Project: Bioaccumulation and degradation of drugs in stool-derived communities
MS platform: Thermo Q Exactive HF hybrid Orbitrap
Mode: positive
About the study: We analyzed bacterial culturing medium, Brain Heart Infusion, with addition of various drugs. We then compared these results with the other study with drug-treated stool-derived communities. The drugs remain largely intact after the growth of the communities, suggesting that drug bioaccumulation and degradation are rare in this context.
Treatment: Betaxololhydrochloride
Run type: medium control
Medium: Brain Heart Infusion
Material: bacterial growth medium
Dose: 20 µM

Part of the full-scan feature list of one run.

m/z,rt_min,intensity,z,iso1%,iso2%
364.1616,2.78,2.4e6,-,-,-
231.0977,2.78,2.1e6,-,-,-
383.2039,2.78,1.8e6,-,-,-
653.3619,2.78,1.5e6,1,34,-
180.0867,2.78,1.1e6,-,-,-
334.1439,2.78,8.7e5,-,-,-
106.0498,2.78,8.3e5,-,-,-
409.1822,2.78,6.3e5,-,-,-
454.1930,2.78,5.7e5,-,-,-
129.1388,2.78,5.0e5,-,-,-
377.1754,2.78,4.5e5,-,-,-
182.9852,2.78,4.5e5,-,-,-
174.0955,2.78,3.6e5,-,-,-
230.1862,2.79,4.3e6,-,-,-
340.1979,2.79,3.8e6,1,15,-
345.1768,2.79,1.4e6,-,-,-
502.2512,2.79,1.4e6,-,-,-
328.6939,2.79,1.4e6,2,44,-
265.0851,2.79,1.2e6,-,-,-
361.1981,2.79,1.1e6,-,-,-
693.2491,2.79,9.9e5,-,-,-
327.1663,2.79,7.5e5,-,-,-
408.1978,2.79,7.1e5,-,-,-
136.0618,2.79,6.0e5,-,-,-
368.1459,2.79,4.7e5,-,-,-
389.2033,2.79,2.9e6,-,-,-
656.3803,2.79,2.8e6,1,44,-
263.1063,2.79,2.7e6,-,-,-
519.2293,2.79,2.1e6,-,-,-
64.7777,2.79,1.5e6,-,-,-
612.3006,2.79,1.1e6,-,-,-
259.2752,2.79,1.1e6,-,-,-
256.9526,2.79,1.0e6,-,-,-
423.2602,2.79,9.7e5,-,-,-
64.7787,2.79,9.5e5,-,-,-
333.1656,2.79,9.3e5,-,-,-
433.1929,2.79,8.9e5,-,-,-
296.0658,2.79,8.8e5,-,-,-
338.1828,2.79,4.8e5,-,-,-
184.0733,2.80,3.9e6,-,-,-
545.3081,2.80,3.0e6,-,-,-
125.0003,2.80,2.6e6,-,-,-
198.1238,2.80,1.6e6,-,-,-
467.2617,2.80,9.0e5,-,-,-
98.9847,2.80,8.2e5,-,-,-
438.2544,2.80,8.1e5,-,-,-
573.2887,2.80,6.5e5,-,-,-
241.1297,2.80,6.0e5,-,-,-
248.1131,2.80,5.1e5,-,-,-
71.0733,2.80,4.0e5,-,-,-
259.1072,2.80,4.1e6,-,-,-
477.2194,2.80,2.3e6,-,-,-
252.1710,2.80,1.8e6,-,-,-
329.1823,2.80,1.6e6,-,-,-
551.2870,2.80,1.6e6,-,-,-
289.1508,2.80,1.1e6,-,-,-
608.2958,2.80,1.0e6,-,-,-
649.8633,2.80,9.9e5,2,99,-
440.2255,2.80,8.5e5,-,-,-
316.1630,2.80,8.0e5,-,-,-
424.2192,2.80,7.5e5,-,-,-
460.3134,2.80,7.1e5,-,-,-
780.4980,2.80,7.1e5,-,-,-
430.2773,2.80,6.4e5,-,-,-
297.1077,2.80,6.2e5,-,-,-
394.1281,2.80,6.1e5,-,-,-
516.3137,2.80,4.0e5,-,-,-
333.1921,2.81,2.9e6,1,15,-
109.0690,2.81,2.9e6,-,-,-
325.0431,2.81,1.5e6,-,-,-
192.0867,2.81,1.2e6,-,-,-
83.0608,2.81,1.1e6,-,-,-
61.0317,2.81,9.6e5,-,-,-
606.2619,2.81,9.5e5,-,-,-
598.3924,2.81,8.6e5,-,-,-
292.1502,2.81,8.5e5,-,-,-
239.1392,2.81,8.2e5,-,-,-
342.0699,2.81,7.2e5,-,-,-
61.0326,2.81,6.9e5,-,-,-
63.2034,2.81,6.5e5,-,-,-
245.1262,2.81,6.3e5,-,-,-
423.2352,2.81,6.3e5,-,-,-
687.3915,2.81,4.9e5,-,-,-
319.1403,2.82,2.7e6,-,-,-
362.1558,2.82,2.6e6,-,-,-
431.2138,2.82,2.0e6,-,-,-
302.1351,2.82,1.6e6,-,-,-
227.1028,2.82,1.3e6,-,-,-
390.1981,2.82,1.2e6,-,-,-
226.1550,2.82,8.7e5,-,-,-
98.0240,2.82,8.0e5,-,-,-
359.1562,2.82,7.5e5,-,-,-
239.1504,2.82,7.1e5,-,-,-
72.0499,2.82,6.6e5,-,-,-
243.1703,2.82,6.6e5,-,-,-
442.2775,2.82,6.1e5,-,-,-
65.0495,2.82,5.9e5,-,-,-
476.2355,2.82,5.6e5,-,-,-
366.7292,2.82,5.5e5,-,-,-
72.0511,2.82,5.5e5,-,-,-
